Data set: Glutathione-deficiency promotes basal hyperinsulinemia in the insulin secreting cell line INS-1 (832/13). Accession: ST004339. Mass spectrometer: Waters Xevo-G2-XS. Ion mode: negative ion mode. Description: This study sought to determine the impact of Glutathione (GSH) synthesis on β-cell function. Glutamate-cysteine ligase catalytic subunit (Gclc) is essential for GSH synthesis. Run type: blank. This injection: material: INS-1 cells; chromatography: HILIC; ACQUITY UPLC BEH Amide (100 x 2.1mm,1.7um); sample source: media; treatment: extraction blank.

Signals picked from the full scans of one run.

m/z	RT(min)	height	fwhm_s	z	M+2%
655.487	0.63	4.8e3	2	-	-
315.252	0.63	4.0e3	2	-	-
581.301	0.63	3.8e3	3	-	-
583.470	0.63	3.0e4	3	1	-
581.455	0.63	1.4e4	3	1	-
347.219	0.63	1.4e4	3	-	-
364.210	0.63	1.2e4	3	-	-
156.962	0.63	9.2e3	3	-	-
401.897	0.63	5.7e3	3	-	-
486.874	0.63	5.6e3	3	-	-
231.942	0.63	5.1e3	3	-	-
361.236	0.63	5.0e3	4	-	-
653.470	0.63	4.2e3	3	-	-
571.848	0.63	4.1e3	3	-	-
208.043	0.64	1.9e4	3	1	-
575.498	0.64	8.0e3	3	1	-
386.237	0.64	3.7e3	3	-	-
180.033	0.64	2.2e4	2	-	-
867.740	0.64	1.2e4	2	1	15
115.075	0.64	8.0e3	5	-	-
863.709	0.64	6.4e3	2	1	-
865.723	0.64	5.1e3	2	1	-
559.468	0.65	4.9e4	3	1	-
577.461	0.65	1.0e4	2	1	-
629.474	0.65	8.4e3	3	-	-
561.727	0.65	7.9e3	2	-	-
260.241	0.65	2.7e4	3	-	-
93.033	0.65	2.2e4	3	-	-
316.079	0.65	4.1e3	2	-	-
839.709	0.66	1.6e4	3	1	17
547.468	0.66	1.1e4	3	1	-
237.223	0.66	5.2e3	3	-	-
497.268	0.66	4.2e3	4	-	-
837.689	0.66	3.9e3	3	-	-
555.436	0.66	2.4e4	3	1	-
206.012	0.66	9.4e3	2	-	-
151.038	0.66	5.4e3	3	-	-
835.674	0.66	5.1e3	3	1	-
329.159	0.66	4.3e3	2	-	-
618.433	0.66	4.3e3	3	1	-
401.183	0.66	4.0e3	2	-	-
533.689	0.67	3.4e4	2	1	-
811.682	0.67	2.9e4	3	1	-
549.428	0.67	1.9e4	2	1	15
601.443	0.67	1.4e4	3	1	-
533.877	0.67	7.5e3	1	-	-
621.394	0.67	4.6e3	2	1	-
811.676	0.67	2.5e4	3	1	-
519.439	0.67	2.2e4	2	1	-
531.437	0.67	1.7e4	3	1	-
212.223	0.67	1.5e4	3	-	-
573.441	0.67	8.9e3	3	1	-
461.292	0.67	8.8e3	4	1	-
615.458	0.67	5.9e3	3	1	-
487.300	0.67	5.2e3	2	-	-
318.241	0.67	4.4e3	3	-	-
435.347	0.67	4.0e3	2	-	-
249.032	0.68	2.7e4	2	-	-
251.201	0.68	1.3e4	3	-	-
239.201	0.68	1.0e4	3	-	-
209.079	0.68	9.3e3	2	-	-
945.515	0.68	6.4e3	3	1	-
353.206	0.68	5.5e3	5	-	-
254.081	0.68	4.8e3	3	-	-
193.089	0.68	1.8e4	3	-	-
483.170	0.68	1.7e4	3	-	-
425.362	0.68	1.2e4	3	1	-
783.648	0.68	9.3e3	1	-	-
529.422	0.68	6.5e3	1	-	-
357.976	0.68	5.7e3	1	-	-
537.485	0.68	3.7e3	3	-	-
477.391	0.69	4.4e4	2	1	-
158.060	0.69	4.3e4	4	1	-
138.055	0.69	3.6e4	2	-	-
229.010	0.69	3.4e4	2	-	-
139.051	0.69	9.1e3	2	-	-
503.405	0.69	7.3e3	2	-	-
147.044	0.69	6.8e3	3	-	-
521.393	0.69	5.9e3	2	-	-
156.962	0.69	5.4e3	2	-	-
135.970	0.69	4.8e3	7	-	-
173.079	0.69	4.4e3	2	-	-
160.038	0.69	4.1e3	2	-	-
182.044	0.69	3.6e4	2	-	-
397.331	0.69	2.9e4	2	1	-
362.171	0.69	2.0e4	3	-	-
635.371	0.69	1.7e4	2	-	-
575.463	0.69	1.6e4	2	1	-
232.925	0.69	7.9e3	2	-	-
989.542	0.69	7.4e3	1	1	-
332.674	0.69	7.0e3	2	-	-
463.376	0.69	7.0e3	1	-	-
663.401	0.69	6.4e3	2	-	-
318.157	0.69	6.1e3	3	-	-
155.070	0.69	5.3e3	2	-	-
146.023	0.69	4.2e3	3	-	-
532.170	0.69	4.0e3	1	-	-
369.299	0.70	3.1e4	2	1	-
383.314	0.70	2.0e4	2	1	-
409.202	0.70	1.6e4	2	-	-
449.360	0.70	1.6e4	2	1	-
304.142	0.70	6.8e3	2	-	-
678.384	0.70	4.2e3	1	-	-
399.310	0.71	3.5e4	2	1	-
421.330	0.71	2.4e4	2	-	-
343.158	0.71	2.3e4	1	-	-
355.285	0.71	2.2e4	2	-	-
434.231	0.71	2.2e4	2	-	-
319.226	0.71	2.0e4	3	-	-
197.153	0.71	2.0e4	2	-	-
149.008	0.71	1.7e4	2	-	-
312.169	0.71	1.5e4	2	-	-
353.267	0.71	1.1e4	1	-	-
476.222	0.71	9.3e3	2	-	-
546.246	0.71	7.9e3	3	-	-
442.238	0.71	6.6e3	2	-	-
470.229	0.71	5.8e3	3	-	-
341.269	0.71	4.6e4	1	-	-
367.147	0.71	4.5e4	2	1	-
143.899	0.71	4.2e4	2	-	-
499.362	0.71	3.0e4	2	-	-
296.230	0.71	1.9e4	3	-	-
387.192	0.71	1.7e4	2	-	-
485.344	0.71	1.4e4	2	-	-
597.400	0.71	1.3e4	3	1	-
527.391	0.71	1.2e4	2	-	-
410.157	0.71	8.5e3	3	-	-
465.356	0.71	8.3e3	2	-	-
385.296	0.71	8.3e3	4	-	-
469.221	0.71	7.6e3	5	-	-
525.373	0.71	7.6e3	1	-	-
259.149	0.71	5.9e3	2	-	-
344.170	0.71	5.7e3	3	-	-
419.255	0.72	4.8e4	2	-	-
515.303	0.72	4.7e4	2	1	-
257.175	0.72	4.5e4	2	-	-
415.223	0.72	4.1e4	2	1	-
145.112	0.72	3.6e4	3	-	-
417.239	0.72	3.1e4	1	1	-
331.134	0.72	2.3e4	1	-	-
215.072	0.72	2.0e4	1	-	-
555.247	0.72	1.8e4	2	-	-
183.137	0.72	1.5e4	3	-	-
371.283	0.72	1.3e4	3	-	-
463.224	0.72	1.2e4	2	-	-
394.161	0.72	1.2e4	2	-	-
389.282	0.72	1.1e4	1	-	-
493.263	0.72	5.3e3	3	-	-
327.181	0.72	4.1e4	2	-	-
234.064	0.72	3.8e4	2	2	-
361.159	0.72	3.7e4	2	-	-
341.160	0.72	3.6e4	2	-	-
503.352	0.72	3.6e4	2	-	-
363.163	0.72	3.5e4	3	-	-
291.171	0.72	2.2e4	2	-	-
249.183	0.72	2.1e4	1	-	-
176.084	0.72	1.7e4	1	-	-
615.421	0.72	1.5e4	1	-	-
423.164	0.72	1.3e4	2	-	-
403.191	0.72	1.3e4	2	-	-
695.324	0.72	1.2e4	2	-	-
365.138	0.72	1.2e4	2	-	-
538.304	0.72	1.0e4	2	-	-
369.180	0.72	9.7e3	2	-	-
501.334	0.72	9.1e3	2	-	-
252.098	0.72	8.7e3	2	-	-
471.334	0.72	8.4e3	2	-	-
376.180	0.72	7.8e3	1	-	-
328.180	0.72	7.7e3	2	-	-
675.391	0.72	6.5e3	1	-	-
422.194	0.72	6.5e3	2	-	-
573.349	0.72	6.4e3	3	-	-
411.153	0.72	6.3e3	3	-	-
773.527	0.72	5.6e3	2	-	-
567.242	0.72	5.6e3	3	-	-
408.173	0.72	5.2e3	2	-	-
218.094	0.73	4.7e4	2	-	-
439.342	0.73	2.9e4	2	1	20
241.181	0.73	2.7e4	1	-	-
239.125	0.73	2.6e4	2	-	-
433.336	0.73	2.2e4	2	-	-
549.136	0.73	2.1e4	2	-	-
204.113	0.73	1.9e4	1	-	-
355.201	0.73	1.7e4	1	-	-
129.054	0.73	1.7e4	2	-	-
672.379	0.73	1.7e4	2	-	-
432.286	0.73	1.6e4	1	-	-
451.341	0.73	1.6e4	2	-	-
587.238	0.73	1.5e4	1	-	-
398.290	0.73	1.4e4	1	-	-
307.193	0.73	1.1e4	3	-	-
201.149	0.73	1.1e4	1	-	-
453.394	0.73	1.0e4	3	-	-
553.244	0.73	1.0e4	3	-	-
653.245	0.73	1.0e4	3	-	-
505.133	0.73	9.5e3	2	-	-
571.269	0.73	9.0e3	2	-	-
521.151	0.73	8.5e3	2	-	-
189.090	0.73	8.4e3	2	-	-
397.180	0.73	8.2e3	1	-	-
581.258	0.73	8.2e3	3	-	-
539.310	0.73	8.0e3	1	-	-
427.196	0.73	7.8e3	2	-	-
533.169	0.73	7.5e3	2	-	-
461.323	0.73	7.0e3	3	-	-
582.296	0.73	6.5e3	2	-	-
187.132	0.73	3.8e4	2	-	-
181.066	0.73	2.4e4	2	-	-
262.094	0.73	2.1e4	2	-	-
750.378	0.73	2.1e4	2	1	-
351.215	0.73	2.1e4	1	-	-
577.394	0.73	1.7e4	2	-	-
169.047	0.73	1.7e4	2	-	-
255.588	0.73	1.5e4	2	-	-
390.223	0.73	1.5e4	1	-	-
173.117	0.73	1.4e4	2	-	-
669.458	0.73	1.4e4	2	-	-
429.294	0.73	1.3e4	2	-	-
249.578	0.73	1.3e4	2	-	-
314.242	0.73	1.3e4	3	-	-
307.188	0.73	1.1e4	3	-	-
601.284	0.73	1.1e4	2	-	-
457.322	0.73	1.0e4	3	-	-
437.327	0.73	1.0e4	1	-	-
638.392	0.73	9.8e3	2	-	-
163.049	0.73	9.5e3	3	-	-
287.222	0.73	9.0e3	2	-	-
551.376	0.73	8.6e3	2	-	-
411.346	0.73	7.7e3	2	-	-
301.012	0.73	7.2e3	2	-	-
631.413	0.73	6.9e3	2	-	-
338.143	0.73	6.5e3	1	-	-
125.096	0.73	5.8e3	2	-	-
395.244	0.74	1.7e4	3	-	-
600.308	0.74	1.1e4	2	-	-
333.089	0.74	1.0e4	2	-	-
130.086	0.74	9.6e3	2	-	-
452.224	0.74	8.9e3	4	-	-
471.224	0.74	8.6e3	2	-	-
502.202	0.74	7.8e3	3	-	-
902.690	0.74	7.2e3	1	-	-
697.481	0.74	6.3e3	2	-	-
795.573	0.74	5.8e3	2	-	-
467.130	0.74	3.4e4	2	1	-
575.377	0.74	2.0e4	2	1	-
744.554	0.74	1.1e4	2	-	-
766.537	0.74	1.0e4	2	-	-
790.540	0.74	8.6e3	2	-	-
792.555	0.74	7.8e3	2	-	-
818.580	0.74	7.4e3	2	-	-
699.496	0.74	7.1e3	2	1	-
96.958	0.74	6.2e3	1	-	-
854.593	0.74	6.2e3	2	-	-
816.571	0.74	4.4e3	1	-	-
868.604	0.74	4.1e3	2	-	-
489.115	0.75	6.8e3	2	-	-
156.102	0.75	5.6e3	4	-	-
250.115	0.75	4.0e3	4	-	-
261.077	0.75	1.7e4	5	-	-
155.946	0.75	1.2e4	4	-	-
156.944	0.76	8.2e3	4	-	-
173.956	0.76	1.1e4	5	-	-
174.954	0.76	8.6e3	4	-	-
95.978	0.76	8.4e3	4	-	-
201.111	0.76	7.2e3	5	-	-
194.938	0.76	7.2e3	4	-	-
96.976	0.76	5.8e3	3	-	-
651.430	0.76	5.8e3	5	-	-
136.935	0.76	5.4e3	4	-	-
649.416	0.76	4.7e3	13	1	-
341.199	0.76	4.4e3	8	-	-
221.031	0.77	8.2e3	2	-	-
197.993	0.77	6.5e3	14	-	-
92.963	0.77	4.3e3	3	-	-
217.106	0.77	4.3e3	4	-	-
254.905	0.78	2.3e4	6	1	-
365.266	0.78	6.4e3	12	-	-
258.958	0.78	5.8e3	3	-	-
274.879	0.78	5.3e3	9	-	-
198.992	0.78	4.3e3	12	-	-
129.090	0.78	4.5e4	5	-	-
292.889	0.78	1.4e4	4	-	-
234.923	0.78	1.2e4	5	-	-
399.021	0.78	1.1e4	7	1	-
285.272	0.78	5.0e3	3	-	-
217.109	0.78	4.7e3	3	-	-
141.016	0.78	4.6e3	11	-	-
218.975	0.78	4.3e3	4	-	-
421.002	0.78	3.9e3	16	1	-
158.060	0.79	1.7e4	7	1	-
221.028	0.79	8.6e3	3	-	-
278.937	0.79	8.1e3	2	1	-
280.996	0.79	5.4e3	25	-	-
115.075	0.79	5.6e3	5	-	-
185.153	0.79	5.4e3	2	-	-
222.156	0.80	3.9e3	2	-	-
257.237	0.81	7.2e3	5	-	-
241.216	0.81	6.4e3	22	1	-
422.330	0.82	6.7e3	14	1	-
285.116	0.82	5.2e3	2	-	-
277.216	0.82	5.0e3	3	-	-
425.257	0.82	4.0e3	22	-	-
143.382	0.82	3.7e4	2	-	-
475.295	0.82	5.4e3	2	1	-
143.899	0.82	4.8e3	2	-	-
450.360	0.82	4.7e3	7	-	-
340.202	0.83	1.1e4	41	-	-
255.523	0.83	4.3e3	6	-	-
351.250	0.84	7.5e3	20	-	-
325.366	0.84	5.3e3	13	1	-
297.152	0.85	1.9e4	80	-	-
337.234	0.85	1.5e4	10	-	-
269.246	0.85	9.2e3	4	-	-
238.948	0.85	3.9e3	7	-	-
257.241	0.85	6.5e3	2	-	-
254.908	0.86	1.4e4	3	-	-
268.098	0.86	7.3e3	11	-	-
312.171	0.87	1.2e4	74	-	-
221.031	0.87	7.9e3	6	-	-
255.088	0.88	5.6e3	3	-	-
258.958	0.88	5.5e3	14	-	-
197.118	0.88	4.3e3	7	1	-
298.156	0.88	3.9e3	48	-	-
239.125	0.89	1.6e4	3	-	-
234.923	0.89	9.7e3	4	-	-
278.941	0.89	6.8e3	4	-	-
135.043	0.89	6.7e3	81	-	-
283.435	0.89	6.1e3	3	-	-
435.343	0.89	5.7e3	3	1	-
338.236	0.89	3.9e3	7	-	-
324.221	0.89	6.3e3	4	-	-
242.101	0.89	4.7e3	6	-	-
256.958	0.90	4.2e4	4	-	-
248.970	0.90	1.9e4	4	-	-
158.937	0.91	6.1e3	56	-	-
269.246	0.91	1.0e4	3	-	-
215.165	0.92	4.8e3	15	-	-
114.934	0.93	6.4e3	49	-	-
295.263	0.93	1.4e4	13	1	-
158.060	0.93	1.0e4	16	-	-
226.110	0.93	7.7e3	3	-	-
242.104	0.93	4.2e3	4	-	-
339.054	0.94	8.4e3	17	-	-
101.059	0.94	5.7e3	5	-	-
363.090	0.94	3.6e3	14	-	-
285.113	0.94	5.2e3	4	-	-
449.359	0.95	1.2e4	6	-	-
183.099	0.95	4.0e3	10	-	-
590.516	0.95	3.7e3	4	1	-
475.300	0.95	2.2e4	3	1	7
349.168	0.95	9.7e3	5	1	-
271.229	0.95	9.5e3	3	1	-
377.191	0.95	8.2e3	5	-	-
391.206	0.95	7.0e3	7	1	-
447.343	0.95	5.5e3	7	-	-
143.900	0.96	2.9e4	3	-	-
282.251	0.96	1.8e4	16	-	-
146.023	0.96	5.1e3	25	-	-
143.443	0.96	4.7e3	2	-	-
257.237	0.96	4.7e3	2	-	-
271.225	0.97	1.0e4	3	1	-
185.011	0.97	4.5e3	9	-	-
257.241	0.98	5.2e3	3	-	-
337.204	0.98	1.1e4	6	-	-
269.249	0.98	1.0e4	8	-	-
270.208	0.98	5.0e3	13	-	-
226.110	0.99	7.4e3	4	-	-
199.133	0.99	3.9e3	14	-	-
269.246	0.99	1.1e4	4	-	-
140.984	0.99	8.9e3	12	-	-
257.237	1.00	4.5e3	5	-	-
269.249	1.02	9.2e3	4	-	-
141.091	1.02	4.6e3	4	-	-
106.038	1.04	5.4e3	3	-	-
254.905	1.05	1.7e4	11	-	-
234.920	1.05	1.0e4	12	1	-
361.065	1.05	6.2e3	4	-	-
129.090	1.05	4.1e4	4	-	-
234.923	1.05	1.1e4	4	-	-
155.945	1.05	4.4e3	4	-	-
241.073	1.06	1.1e4	9	-	-
467.135	1.06	4.3e3	3	-	-
217.109	1.07	9.8e3	8	-	-
185.117	1.08	7.4e3	31	1	-
609.339	1.09	1.1e4	3	1	-
269.246	1.09	7.8e3	3	-	-
177.090	1.09	6.9e3	4	1	-
207.138	1.09	6.8e3	4	-	-
201.111	1.09	5.1e3	4	-	-
258.961	1.09	4.9e3	2	-	-
351.134	1.09	4.2e3	3	1	-
220.146	1.09	4.8e4	4	-	-
375.177	1.09	1.5e4	4	1	-
192.114	1.09	1.1e4	4	-	-
217.106	1.09	9.4e3	5	-	-
235.133	1.09	6.6e3	4	-	-
378.152	1.09	5.8e3	4	-	-
205.123	1.09	5.1e3	4	1	-
253.142	1.09	4.9e3	3	-	-
293.485	1.09	4.7e3	2	-	-
